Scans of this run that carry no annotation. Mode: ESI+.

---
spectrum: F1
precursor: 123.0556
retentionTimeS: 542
peak_mz: [79.0178,80.0437,90.9480,99.9492,113.9588,115.9642,123.0559]
I: [2,1,1,1,2,2,100]

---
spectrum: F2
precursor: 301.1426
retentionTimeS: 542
peak_mz: [136.9302,155.8957,181.9708,192.9231,192.9564,217.1057,228.9759,239.0055,258.0710,259.9261,260.8768,271.0878,272.0219,278.9410,279.1499,284.2964,297.0693,301.1423]
I: [6,4,3,6,5,3,7,4,3,4,3,11,3,3,7,3,5,100]

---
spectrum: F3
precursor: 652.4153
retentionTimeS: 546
peak_mz: [124.9992,137.0602,180.1028,184.0742,185.0765,418.1283,449.2111,449.3251,450.3383,451.3520,457.7737,477.3659,478.3582,590.3469,595.0226,649.4247,650.3647,652.4073]
I: [7,19,9,100,14,4,5,20,7,8,6,6,10,16,6,5,8,25]

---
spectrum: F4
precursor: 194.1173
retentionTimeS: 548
peak_mz: [83.0847,90.0599,135.0325,135.0481,136.0906,144.9617,146.9736,151.9885,152.9359,159.9371,169.9867,172.9731,177.0577,179.0018,194.1151]
I: [10,5,8,18,13,12,10,13,11,10,14,16,11,9,100]

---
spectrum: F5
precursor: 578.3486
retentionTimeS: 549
peak_mz: [83.0835,177.1647,184.0725,239.2364,246.0709,313.2725,339.2978,357.9826,364.2601,437.3279,438.3266,439.3344,457.0748,500.9920,504.1351,560.3340,575.2820,578.3487]
I: [10,6,53,12,8,6,7,7,10,100,33,12,7,7,7,26,11,78]

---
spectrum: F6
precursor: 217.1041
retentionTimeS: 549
peak_mz: [102.0867,129.9837,151.9426,153.9808,176.9586,188.0918,201.8718,202.1578,203.1282,209.9839,217.1052]
I: [5,7,7,5,7,4,7,4,6,8,100]

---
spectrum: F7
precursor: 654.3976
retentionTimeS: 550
peak_mz: [137.0587,137.1381,138.0648,184.0744,218.1022,310.3111,341.3062,342.3134,477.3585,478.2784,478.3633,479.3563,618.3814,619.3822,651.3892,652.3879,652.4287,654.3884]
I: [12,4,5,51,13,5,32,5,100,5,42,7,51,13,8,9,7,5]

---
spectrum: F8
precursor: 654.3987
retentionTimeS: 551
peak_mz: [124.9988,137.0594,184.0747,185.0744,205.0834,341.3040,402.1166,477.3581,478.2838,478.3577,513.3284,555.2079,590.6697,618.3744,619.3770,620.3795,651.4316,652.4152]
I: [5,12,51,5,6,17,5,100,6,30,8,5,6,44,17,6,16,21]

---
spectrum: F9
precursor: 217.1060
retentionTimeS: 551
peak_mz: [84.0437,98.9856,133.9299,135.0014,136.8869,151.9431,153.1243,159.0100,159.0444,165.0088,170.0058,174.8989,192.9709,192.9943,206.1028,217.1046]
I: [8,7,10,7,11,8,11,13,6,8,7,8,4,5,9,100]

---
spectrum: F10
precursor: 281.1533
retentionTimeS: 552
peak_mz: [118.9224,136.9100,136.9328,172.9504,174.9001,192.9539,193.9158,200.8521,210.9707,213.8927,215.9248,216.9758,228.9704,260.9548,261.1158,270.1452,273.9684,273.9891]
I: [29,16,100,12,22,13,13,14,29,14,11,18,17,27,16,57,14,17]

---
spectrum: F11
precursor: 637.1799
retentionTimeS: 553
peak_mz: [184.0741,330.0853,331.0881,332.0901,495.3716]
I: [33,100,22,4,3]

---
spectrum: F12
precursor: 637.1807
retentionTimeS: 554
peak_mz: [184.0737,330.0851,331.0895,634.4114,634.4467]
I: [35,100,24,6,8]

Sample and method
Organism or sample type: Mus musculus
Instrument: Bruker impact HD (Q-TOF)
Study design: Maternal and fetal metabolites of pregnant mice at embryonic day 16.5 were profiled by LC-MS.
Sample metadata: time: embryonic day 16.5
Project: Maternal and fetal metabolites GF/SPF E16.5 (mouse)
